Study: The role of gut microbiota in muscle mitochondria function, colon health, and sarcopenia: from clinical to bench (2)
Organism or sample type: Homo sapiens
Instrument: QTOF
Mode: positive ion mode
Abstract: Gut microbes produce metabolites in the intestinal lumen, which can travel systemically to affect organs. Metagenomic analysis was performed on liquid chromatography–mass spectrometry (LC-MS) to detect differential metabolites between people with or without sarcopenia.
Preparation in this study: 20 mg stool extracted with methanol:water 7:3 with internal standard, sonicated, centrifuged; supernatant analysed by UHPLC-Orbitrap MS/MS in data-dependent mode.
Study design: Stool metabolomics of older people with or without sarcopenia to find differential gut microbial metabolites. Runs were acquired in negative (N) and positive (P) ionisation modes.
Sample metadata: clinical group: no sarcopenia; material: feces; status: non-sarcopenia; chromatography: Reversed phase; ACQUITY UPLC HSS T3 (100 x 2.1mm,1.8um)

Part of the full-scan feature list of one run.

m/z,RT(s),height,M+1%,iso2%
439.165,331,1.1e5,17,24
461.146,331,5.4e3,23,28
827.505,331,2.5e3,78,-
421.154,331,6.0e3,22,27
899.301,331,4.7e3,39,63
838.512,331,2.7e3,61,-
207.092,331,2.4e3,20,-
837.273,331,2.0e3,60,-
850.758,332,1.9e3,55,-
839.751,332,1.8e3,53,-
849.519,332,2.5e3,58,-
860.525,333,3.1e3,-,-
859.536,333,2.1e3,-,-
859.286,333,2.0e3,66,-
860.276,333,1.9e3,125,-
871.532,333,2.8e3,54,-
870.292,333,1.9e3,71,-
882.539,334,2.5e3,59,-
881.549,334,2.0e3,-,-
881.298,334,1.9e3,61,-
893.544,334,2.0e3,77,-
904.551,335,2.1e3,66,-
223.086,336,2.2e3,-,-
128.027,339,3.0e3,-,-
435.214,340,1.1e4,22,-
427.266,340,3.1e3,21,-
453.143,340,2.5e3,22,35
457.195,340,2.1e3,23,-
379.296,344,6.3e4,15,2
591.317,344,4.2e3,28,12
383.327,346,1.7e4,17,3
365.316,346,2.6e3,-,-
368.088,347,5.4e4,11,2
226.181,348,3.0e3,16,-
266.173,348,2.3e3,-,-
324.232,348,5.3e3,23,-
359.327,349,3.0e3,14,-
361.285,350,1.1e4,17,-
185.115,352,2.7e3,-,-
353.230,353,3.0e3,19,-
348.274,353,1.7e3,20,-
553.293,357,2.6e3,30,-
453.143,359,7.8e3,21,29
331.165,360,1.7e3,-,-
336.182,360,9.1e3,15,-
421.154,363,3.4e3,20,25
363.191,364,2.4e3,18,-
392.172,365,3.1e3,19,-
381.311,366,4.7e3,22,-
301.155,367,5.9e3,18,-
385.342,369,3.4e3,21,-
363.191,369,1.8e3,-,-
416.353,369,6.2e4,19,2
333.181,369,7.3e3,15,-
365.316,372,1.8e3,23,-
227.126,374,6.9e4,7,1
87.044,374,4.5e4,3,-
205.143,374,1.3e4,9,-
302.175,375,7.5e3,18,-
300.159,375,3.1e3,-,-
421.154,376,3.8e3,-,-
250.112,376,2.8e3,-,-
423.171,378,5.3e5,22,31
207.092,378,1.5e4,12,-
405.159,378,8.4e3,18,25
845.330,378,5.1e3,42,67
445.151,378,2.3e3,-,-
377.153,378,2.1e3,23,26
192.080,379,1.7e3,18,-
274.275,381,3.8e4,10,1
205.143,382,2.1e3,-,-
227.126,383,1.1e4,-,-
87.044,383,8.2e3,4,-
318.300,384,2.9e4,15,1
362.326,387,3.2e3,20,-
589.302,388,1.9e4,26,-
591.315,389,2.1e3,-,-
418.213,390,2.6e4,17,-
420.226,390,2.1e3,29,-
386.290,392,4.6e3,20,-
328.262,393,1.9e3,29,-
350.115,393,1.9e3,22,31
394.187,395,3.8e3,24,-
365.316,395,2.0e3,25,-
250.178,395,1.9e3,-,-
228.196,396,4.8e3,12,-
435.132,396,1.8e3,26,-
423.321,398,5.1e3,22,-
445.303,398,2.6e3,21,-
422.100,398,2.5e3,-,-
235.098,398,4.0e3,13,-
437.150,399,1.8e5,16,24
459.130,399,8.9e3,19,26
207.092,399,7.8e3,15,-
475.104,399,2.8e3,24,38
272.128,402,5.2e3,15,-
388.305,405,2.9e3,20,32
355.263,411,2.7e3,25,-
292.235,412,2.0e4,14,-
426.321,413,2.5e3,19,-
373.274,414,4.9e3,22,-
277.180,414,2.1e3,17,-
319.190,414,1.7e3,-,-
419.138,415,1.9e3,-,-
484.363,418,4.4e3,30,-
437.337,420,1.9e3,-,-
357.279,425,2.4e3,29,-
407.326,428,2.3e3,21,-
591.318,429,2.6e4,23,10
421.306,432,2.8e3,22,-
413.266,433,5.9e3,18,-
391.284,433,2.3e3,28,-
392.146,434,2.8e4,17,2
302.306,435,4.5e4,11,1
376.176,436,1.8e3,-,-
443.287,436,3.8e3,21,-
380.316,436,2.4e3,25,-
421.305,436,2.1e3,24,-
346.332,438,7.6e3,16,-
98.975,438,7.6e3,-,-
475.302,438,2.0e3,27,-
392.315,440,2.1e3,25,-
415.212,441,7.7e3,19,-
288.290,442,3.0e3,15,-
185.115,442,2.0e3,-,-
443.288,444,5.6e3,22,-
421.306,444,4.9e3,23,-
403.295,444,2.1e3,24,-
286.145,445,2.5e5,12,-
571.280,445,1.4e4,25,-
593.262,445,9.2e3,26,-
308.126,445,1.2e4,14,-
201.055,445,3.1e3,13,-
357.279,447,1.4e4,18,-
440.337,447,6.1e3,21,-
807.571,447,2.1e3,54,-
288.160,448,9.2e4,10,1
310.141,448,5.9e3,15,-
575.311,448,2.7e3,28,-
396.311,451,2.2e3,23,-
357.279,453,5.7e3,-,-
415.282,453,3.0e3,23,-
807.571,453,2.1e3,39,-
300.290,454,3.6e3,20,-
414.215,454,1.8e3,-,-
398.242,454,2.6e4,16,2
773.492,454,6.2e3,37,-
393.287,455,1.0e5,13,1
376.260,455,3.2e4,16,2
290.175,457,8.4e3,-,-
286.144,457,1.5e4,13,-
355.263,459,4.5e3,23,-
888.518,459,4.2e3,40,9
819.514,459,3.0e3,45,16
429.240,459,2.6e3,26,-
803.544,459,1.3e5,45,7
391.285,459,9.3e4,17,-
798.587,459,2.3e4,40,7
413.267,459,1.7e4,19,3
373.274,459,1.2e4,21,3
512.334,459,2.6e3,29,-
416.337,460,1.8e3,26,-
415.213,464,1.6e5,17,2
432.239,464,9.8e4,15,2
437.194,464,1.5e4,18,3
119.085,464,7.8e3,9,-
453.167,464,5.4e3,20,8
281.139,464,3.3e3,15,-
135.081,464,2.3e3,-,-
846.440,464,1.8e3,43,-
490.352,466,2.2e3,28,-
406.295,467,5.2e3,22,-
799.510,467,4.0e3,39,17
389.268,467,1.9e3,24,-
330.264,468,1.8e3,19,-
302.306,469,2.8e3,18,-
422.326,470,3.2e3,35,-
335.219,470,3.2e3,18,-
408.140,474,8.7e3,21,-
227.126,474,3.8e3,-,-
430.122,474,2.7e3,20,-
297.092,474,2.6e3,-,-
415.212,477,1.2e4,20,-
437.193,477,4.3e3,22,-
442.352,479,3.0e3,-,-
335.219,479,4.6e3,15,-
185.115,483,2.1e3,-,-
87.044,484,2.1e3,-,-
415.211,485,3.1e3,-,-
312.160,486,6.8e4,12,-
334.141,487,2.0e3,21,-
353.269,489,4.9e3,20,-
393.261,489,4.5e3,19,-
440.277,489,1.8e3,23,-
330.337,491,1.9e4,17,2
326.175,492,4.0e3,18,-
339.251,493,4.2e3,17,-
374.363,493,5.3e3,22,-
337.235,494,5.5e3,17,-
470.326,496,1.5e4,24,4
312.159,496,5.2e3,19,-
823.546,497,8.8e3,38,13
785.594,498,4.0e5,52,10
807.576,498,2.9e5,46,8
357.280,498,4.9e4,16,2
767.581,498,5.4e3,42,10
410.326,498,2.3e3,25,-
431.256,499,1.0e4,18,6
415.282,499,8.3e3,-,-
805.558,500,4.8e3,45,-
413.267,501,7.0e3,18,-
852.625,501,5.6e3,72,18
429.240,501,2.1e3,25,-
408.311,501,4.2e3,22,-
460.333,501,2.6e3,48,-
424.343,502,2.9e4,18,2
420.341,502,8.5e3,28,7
438.352,502,4.4e3,37,11
875.694,502,3.2e3,89,33
419.335,502,3.1e3,-,-
334.142,502,2.2e3,23,-
312.160,502,2.7e4,14,-
316.191,504,4.4e4,13,1
338.172,504,1.8e3,25,-
391.246,506,3.6e3,21,-
351.253,506,3.5e3,26,-
328.190,507,3.6e3,20,-
468.368,509,1.3e4,17,4
918.700,510,3.9e3,46,-
98.975,512,5.8e3,-,-
224.201,513,4.3e3,19,-
185.115,516,1.9e3,-,-
223.170,518,1.9e4,11,-
374.269,518,3.3e3,22,-
333.203,520,4.3e3,-,-
293.211,520,2.9e3,19,-
400.342,523,8.9e3,20,-
227.126,523,3.5e3,-,-
330.207,525,5.5e3,17,-
506.405,526,5.8e3,24,-
340.191,531,1.4e4,17,-
353.269,533,2.2e3,25,-
279.232,533,3.7e3,15,-
333.203,538,2.0e3,22,-
87.044,538,1.9e3,-,-
426.358,539,8.1e3,22,-
282.279,540,2.4e3,16,-
236.201,544,2.7e3,17,-
735.397,544,2.3e3,42,36
342.206,546,2.4e3,20,-
571.279,547,1.9e3,29,-
277.216,548,4.1e3,17,-
295.227,549,9.2e3,17,-
317.209,549,7.6e3,13,-
425.341,551,2.6e3,-,-
358.368,553,2.0e3,21,-
443.352,554,3.2e3,25,-
295.227,555,7.8e3,15,-
277.216,555,2.8e3,16,-
317.209,555,9.7e3,17,-
501.355,556,1.3e4,22,4
397.293,556,7.2e3,18,-
281.247,556,2.9e3,19,-
322.274,558,3.2e3,21,-
510.355,561,2.1e3,34,-
366.204,565,4.5e3,18,-
344.223,566,5.3e4,14,1
227.126,567,3.7e3,15,-
185.115,570,2.5e3,-,-
298.274,574,1.9e3,19,-
550.382,577,2.1e3,34,-
319.225,577,1.5e4,14,-
297.242,577,6.7e3,18,-
279.232,577,5.7e3,18,-
341.206,577,2.7e3,18,-
624.398,582,4.7e3,31,-
399.287,584,4.2e4,16,2
359.294,584,1.2e4,19,-
456.275,584,6.7e3,19,-
415.262,584,2.9e3,24,-
775.583,584,2.6e3,53,-
857.497,584,1.8e3,73,-
344.280,585,2.0e3,23,-
366.262,586,8.6e3,16,-
429.318,587,2.0e3,25,-
375.251,588,4.5e3,17,-
283.264,591,1.2e4,15,-
394.272,591,1.0e4,19,-
323.256,591,5.7e3,19,-
576.398,593,9.4e3,29,4
554.416,593,3.8e3,25,-
436.340,595,3.0e3,23,-
324.291,596,1.3e5,13,1
348.290,596,4.2e4,15,1
346.272,596,9.1e3,18,-
370.272,596,7.9e3,15,-
590.309,597,2.2e3,47,14
227.126,599,3.3e3,11,-
299.258,605,2.4e3,23,-
321.240,605,9.0e3,15,-
281.247,605,2.4e3,18,-
374.305,605,2.0e3,25,-
343.222,606,1.8e3,-,-
590.309,606,3.9e3,36,10
556.441,606,1.8e3,-,-
485.323,607,2.0e3,-,-
384.253,607,2.1e3,21,-
512.415,608,1.9e3,33,-
468.389,609,2.2e3,24,-
445.331,609,2.1e3,27,-
424.363,610,1.8e3,-,-
185.115,611,2.2e3,-,-
719.405,612,3.4e4,31,27
501.355,613,2.8e3,23,-
590.309,615,2.6e3,40,-
419.279,616,1.8e3,22,-
350.305,618,3.4e3,22,-
436.342,620,7.3e3,21,-
280.263,620,6.5e3,14,-
441.298,621,3.2e4,18,2
540.437,621,2.3e3,28,-
562.418,622,3.8e3,28,-
433.331,622,2.4e3,25,-
441.261,623,2.4e3,24,-
300.291,623,4.9e4,13,1
322.272,623,2.5e3,16,-
377.267,624,1.7e4,16,2
396.287,625,5.9e3,20,-
374.306,626,1.2e4,21,-
378.301,627,2.5e3,26,-
600.416,627,2.1e3,39,-
395.327,627,1.7e3,23,-
377.266,633,5.7e3,19,-
485.324,633,2.3e3,29,-
588.434,634,4.5e3,30,-
566.452,635,3.8e3,26,-
367.282,636,3.6e3,17,-
309.242,636,2.3e3,22,-
326.306,639,1.5e5,14,1
614.483,639,2.9e3,-,-
348.287,639,1.9e3,24,-
376.321,640,3.3e3,29,-
570.457,640,3.9e3,-,-
526.431,641,5.3e3,21,5
538.387,644,8.6e3,21,4
482.405,644,5.3e3,26,-
487.360,644,1.8e3,30,-
438.379,645,4.2e3,24,-
443.335,645,3.2e3,23,-
399.307,646,2.0e3,19,-
394.352,647,2.6e3,23,-
314.305,649,2.4e3,16,-
256.264,650,9.9e3,13,-
352.321,652,2.1e3,23,-
314.305,656,2.9e3,18,-
311.258,657,3.7e3,19,-
333.240,657,2.0e3,-,-
542.384,658,4.3e3,30,-
394.332,659,9.5e3,21,-
416.313,660,1.8e3,25,-
282.280,662,3.1e4,14,1
379.282,663,2.9e3,21,-
369.298,668,4.5e4,13,1
733.419,668,3.9e3,43,38
347.315,668,2.6e3,17,-
297.279,672,2.3e3,22,-
496.420,675,2.0e3,29,-
540.447,675,2.1e3,25,-
610.183,677,2.4e3,48,34
452.394,678,2.1e3,23,-
447.347,681,3.2e3,24,-
328.322,688,4.4e4,14,1
593.275,688,3.9e3,28,-
427.358,692,3.0e4,21,2
445.368,692,6.2e3,22,-
485.360,693,1.7e4,24,5
338.342,695,4.1e3,21,-
395.314,700,1.0e4,19,-
383.313,702,1.8e3,17,-
485.360,702,2.4e3,-,-
629.510,703,2.1e3,34,-
469.329,705,1.8e3,27,-
284.295,716,1.8e3,20,-
227.125,724,3.3e3,-,-
185.115,724,2.4e3,-,-
107.967,724,1.8e3,-,-
104.108,726,7.0e3,-,-
268.999,726,2.2e4,5,-
104.993,726,1.3e4,-,-
186.995,726,6.9e3,-,-
284.972,726,5.6e3,-,-
351.002,726,4.7e3,-,-
433.004,726,4.5e3,-,-
366.975,726,2.1e3,-,-
344.984,727,2.8e3,-,-
262.981,728,4.7e3,-,-
180.978,728,5.4e3,-,-
124.024,728,3.4e3,-,-
322.990,728,3.1e3,-,-
420.970,728,2.5e3,-,-
